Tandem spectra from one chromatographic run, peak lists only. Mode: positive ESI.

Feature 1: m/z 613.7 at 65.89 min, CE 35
208.9 (11)
284.4 (23)
287.2 (16)
293.9 (15)
305.3 (18)
307.4 (55)
313.1 (11)
333.3 (15)
339.0 (9)
341.5 (11)
353.2 (10)
356.0 (36)
397.4 (9)
399.1 (11)
412.1 (9)
415.0 (70)
422.9 (14)
429.2 (9)
438.3 (15)
455.1 (55)
466.0 (11)
473.4 (9)
481.6 (36)
510.8 (13)
517.2 (10)
532.7 (8)
539.2 (21)
553.3 (23)
557.4 (29)
567.6 (77)
570.4 (24)
577.3 (11)
585.8 (34)
595.1 (100)
596.4 (57)
597.3 (9)

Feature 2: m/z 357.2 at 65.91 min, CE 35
245.2 (5)
315.8 (4)
321.2 (12)
339.3 (100)

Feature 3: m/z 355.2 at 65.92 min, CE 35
267.1 (4)
313.8 (39)
337.2 (100)

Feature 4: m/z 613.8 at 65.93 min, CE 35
242.9 (12)
270.2 (10)
306.4 (52)
307.4 (68)
325.0 (13)
329.0 (10)
329.9 (11)
349.3 (12)
362.1 (13)
411.3 (15)
415.2 (36)
445.3 (13)
455.2 (9)
464.4 (18)
468.5 (12)
471.4 (11)
482.4 (10)
483.7 (24)
500.1 (10)
505.7 (13)
524.9 (10)
527.5 (11)
533.4 (19)
538.4 (22)
554.0 (45)
567.8 (51)
569.6 (20)
577.1 (12)
578.2 (17)
585.9 (9)
588.7 (19)
592.2 (17)
595.2 (51)
596.0 (100)
596.6 (43)
597.4 (11)

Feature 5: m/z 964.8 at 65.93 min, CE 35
541.1 (84)
901.3 (36)
918.8 (100)
921.1 (74)

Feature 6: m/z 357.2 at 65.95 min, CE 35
321.2 (8)
339.3 (100)

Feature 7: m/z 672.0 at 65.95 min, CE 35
219.0 (12)
237.3 (7)
238.0 (13)
253.5 (12)
278.9 (9)
309.3 (9)
367.7 (51)
374.1 (23)
380.8 (11)
382.0 (10)
395.3 (14)
397.1 (13)
415.5 (11)
417.0 (14)
425.0 (14)
451.4 (11)
455.0 (32)
472.9 (24)
493.3 (27)
499.4 (10)
501.4 (15)
513.1 (7)
525.3 (8)
553.8 (15)
555.3 (18)
565.5 (14)
578.2 (28)
583.9 (14)
608.1 (10)
613.3 (17)
615.4 (9)
626.1 (13)
629.3 (17)
634.2 (15)
648.8 (18)
653.9 (100)

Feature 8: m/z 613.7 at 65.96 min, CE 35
237.2 (24)
269.3 (23)
275.2 (12)
305.5 (57)
306.5 (47)
307.4 (49)
309.1 (18)
337.3 (14)
339.3 (30)
345.2 (18)
369.0 (53)
397.3 (10)
399.2 (47)
399.9 (15)
415.2 (19)
421.1 (9)
455.1 (18)
473.2 (18)
487.7 (10)
491.2 (19)
526.7 (8)
534.1 (24)
541.2 (18)
546.1 (13)
553.4 (46)
556.9 (13)
559.4 (43)
566.0 (15)
568.0 (50)
570.1 (9)
577.1 (28)
595.2 (100)
595.8 (10)
596.6 (11)
613.7 (30)

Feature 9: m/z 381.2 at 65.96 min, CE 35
293.2 (5)
308.4 (60)
323.3 (7)
335.1 (8)
340.1 (4)
353.6 (6)
363.2 (100)

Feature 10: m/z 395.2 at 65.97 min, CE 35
335.3 (5)
376.6 (17)
377.2 (100)
378.2 (10)

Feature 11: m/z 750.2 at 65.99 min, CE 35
283.1 (16)
290.9 (9)
353.0 (14)
380.3 (22)
413.7 (15)
454.4 (56)
461.2 (8)
478.0 (7)
535.9 (10)
563.2 (11)
601.0 (28)
621.5 (13)
634.8 (22)
646.0 (26)
650.5 (15)
661.0 (12)
676.7 (16)
704.4 (37)
709.9 (36)
713.5 (31)
719.0 (100)
721.7 (33)
729.6 (12)
731.1 (34)
732.1 (21)
750.6 (13)

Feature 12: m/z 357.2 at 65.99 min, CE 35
251.2 (7)
313.1 (5)
317.9 (9)
323.1 (18)
341.1 (100)

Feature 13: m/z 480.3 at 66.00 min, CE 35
203.0 (8)
206.6 (5)
227.0 (18)
244.2 (8)
256.8 (17)
271.4 (11)
292.3 (19)
297.4 (17)
310.8 (9)
322.3 (10)
327.4 (5)
335.3 (7)
336.6 (10)
337.3 (16)
376.4 (5)
378.4 (5)
379.5 (24)
388.9 (10)
391.3 (6)
408.3 (9)
410.6 (16)
420.6 (30)
422.6 (28)
423.4 (9)
434.8 (41)
443.6 (25)
446.4 (6)
452.0 (10)
457.1 (7)
459.0 (6)
462.2 (100)
463.4 (33)

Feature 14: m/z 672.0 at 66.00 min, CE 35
243.1 (21)
286.9 (30)
290.9 (18)
309.2 (10)
329.4 (8)
337.9 (12)
341.2 (15)
363.4 (18)
377.1 (18)
393.0 (18)
400.8 (34)
407.4 (9)
409.0 (22)
411.3 (22)
415.4 (15)
453.2 (8)
455.0 (100)
513.0 (61)
526.3 (12)
546.3 (37)
553.7 (12)
566.4 (16)
568.1 (10)
589.9 (36)
613.4 (12)
614.7 (50)
616.3 (18)
626.2 (13)
635.6 (14)
636.3 (17)
637.6 (11)
643.0 (13)
653.3 (49)
654.8 (7)

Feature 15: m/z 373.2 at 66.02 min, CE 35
110.9 (5)
178.9 (5)
183.2 (4)
198.9 (4)
267.2 (5)
281.2 (10)
296.2 (6)
313.2 (7)
327.0 (11)
328.1 (4)
329.2 (5)
331.9 (7)
337.1 (15)
338.4 (4)
355.3 (100)
356.0 (5)

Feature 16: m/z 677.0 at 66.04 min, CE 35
277.1 (23)
285.1 (30)
316.3 (10)
332.9 (23)
353.5 (30)
430.1 (26)
471.5 (14)
477.5 (44)
514.3 (20)
528.6 (13)
548.7 (12)
552.3 (24)
555.0 (21)
557.6 (97)
569.4 (7)
584.5 (27)
587.0 (28)
614.9 (22)
616.1 (8)
629.9 (100)
631.3 (22)
641.1 (60)
658.6 (68)
659.4 (76)
660.2 (15)

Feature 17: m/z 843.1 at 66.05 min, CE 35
313.4 (12)
534.2 (24)
535.0 (10)
571.5 (15)
729.6 (14)
755.4 (38)
759.6 (13)
761.1 (34)
763.3 (17)
777.2 (40)
796.2 (37)
804.8 (11)
806.2 (14)
807.5 (14)
824.4 (17)
835.6 (35)
843.2 (100)

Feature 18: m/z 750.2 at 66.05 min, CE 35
215.2 (21)
329.1 (13)
375.1 (10)
414.7 (13)
431.6 (13)
471.1 (19)
513.3 (7)
604.4 (22)
618.0 (10)
659.2 (20)
688.6 (11)
690.7 (23)
694.8 (31)
696.7 (15)
704.0 (26)
708.3 (17)
710.6 (7)
711.8 (8)
714.3 (8)
715.0 (29)
715.8 (31)
717.4 (19)
720.5 (20)
732.2 (100)
732.9 (12)
733.7 (25)

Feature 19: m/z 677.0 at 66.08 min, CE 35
235.2 (17)
308.3 (15)
315.2 (7)
315.9 (69)
317.2 (10)
341.1 (29)
360.0 (16)
366.4 (8)
381.4 (38)
398.4 (13)
422.3 (20)
428.2 (20)
447.6 (14)
465.7 (14)
513.5 (24)
539.5 (13)
577.1 (57)
614.1 (27)
617.2 (22)
630.4 (17)
631.8 (32)
648.5 (24)
658.7 (100)
659.3 (61)
677.4 (42)

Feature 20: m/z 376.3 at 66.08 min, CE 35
139.2 (11)
151.2 (16)
152.8 (9)
155.2 (13)
159.1 (10)
166.9 (12)
168.9 (12)
174.9 (9)
196.0 (7)
198.8 (8)
207.0 (7)
209.1 (12)
211.0 (7)
212.3 (7)
251.2 (9)
286.4 (13)
303.4 (8)
305.2 (20)
313.0 (24)
314.3 (9)
317.4 (9)
318.3 (7)
327.1 (18)
331.1 (28)
332.5 (13)
334.2 (7)
334.9 (22)
338.4 (8)
339.9 (12)
341.2 (100)
344.0 (7)
346.8 (10)
348.2 (7)
352.9 (17)
358.2 (90)
359.0 (96)

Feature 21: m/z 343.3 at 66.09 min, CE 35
240.2 (62)
325.2 (100)

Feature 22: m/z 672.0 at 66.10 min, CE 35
223.3 (7)
265.3 (12)
335.3 (10)
337.0 (9)
351.4 (9)
353.3 (9)
397.2 (7)
414.8 (11)
426.4 (7)
438.8 (5)
455.0 (22)
467.1 (5)
472.9 (6)
476.4 (7)
500.3 (12)
501.1 (12)
513.2 (39)
531.3 (9)
548.1 (11)
555.8 (9)
565.4 (13)
592.1 (6)
597.5 (7)
614.1 (14)
619.4 (18)
622.4 (12)
625.7 (36)
633.8 (5)
639.5 (9)
653.3 (100)
654.4 (17)

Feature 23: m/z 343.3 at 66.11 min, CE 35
240.1 (78)
325.2 (100)

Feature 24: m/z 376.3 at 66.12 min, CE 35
112.7 (8)
124.9 (13)
167.0 (16)
169.1 (9)
197.7 (6)
208.0 (6)
209.2 (7)
224.1 (5)
233.2 (11)
255.2 (7)
263.2 (6)
271.2 (6)
272.3 (5)
273.1 (7)
278.1 (6)
279.4 (6)
296.9 (8)
305.5 (23)
306.6 (12)
308.6 (17)
313.3 (14)
316.1 (6)
319.9 (7)
327.0 (28)
331.2 (11)
332.7 (8)
333.3 (13)
335.0 (16)
337.3 (11)
340.6 (41)
341.3 (56)
345.3 (10)
358.2 (54)
359.0 (100)
359.8 (19)
367.2 (8)

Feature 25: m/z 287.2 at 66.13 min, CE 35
124.8 (15)
146.0 (4)
149.0 (7)
157.0 (5)
160.8 (9)
162.9 (4)
173.1 (5)
177.0 (10)
185.1 (8)
187.1 (5)
189.1 (13)
199.2 (7)
209.1 (10)
222.9 (7)
225.0 (29)
231.1 (13)
243.3 (6)
245.2 (8)
246.1 (5)
250.9 (9)
255.2 (36)
259.1 (8)
269.1 (100)

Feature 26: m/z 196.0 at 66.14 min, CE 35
137.1 (4)
137.9 (12)
139.0 (30)
150.0 (6)
154.9 (100)
168.0 (7)
175.4 (24)
177.9 (31)
179.0 (11)
184.1 (15)

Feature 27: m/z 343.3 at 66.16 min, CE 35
240.2 (79)
325.2 (100)

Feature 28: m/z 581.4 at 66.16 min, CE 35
197.3 (5)
255.3 (6)
257.0 (11)
271.6 (8)
313.3 (5)
337.4 (18)
339.4 (16)
345.1 (10)
351.3 (4)
357.3 (4)
358.1 (15)
375.2 (15)
377.4 (4)
379.2 (9)
395.4 (5)
398.9 (7)
464.8 (11)
483.2 (5)
485.1 (5)
523.8 (20)
536.0 (11)
540.5 (13)
550.3 (10)
560.6 (22)
563.3 (100)
564.2 (38)

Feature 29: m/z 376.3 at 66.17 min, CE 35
131.9 (8)
149.2 (5)
156.8 (5)
191.2 (4)
193.3 (6)
195.8 (5)
201.0 (4)
209.1 (13)
213.1 (6)
215.0 (9)
223.0 (12)
237.1 (8)
270.8 (9)
281.9 (4)
291.1 (9)
296.4 (6)
305.3 (35)
308.3 (14)
309.1 (4)
312.6 (12)
327.2 (41)
330.2 (9)
331.2 (6)
334.9 (33)
341.0 (100)
344.9 (12)
349.1 (4)
352.9 (4)
354.9 (6)
358.2 (63)
359.0 (55)
359.7 (6)

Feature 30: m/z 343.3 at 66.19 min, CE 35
240.3 (76)
307.1 (4)
325.3 (100)

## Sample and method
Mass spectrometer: LTQ-FT (Thermo Fisher Scientific)
Run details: blank injection
Data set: LC-MS analysis of 15 vegetables and fruits
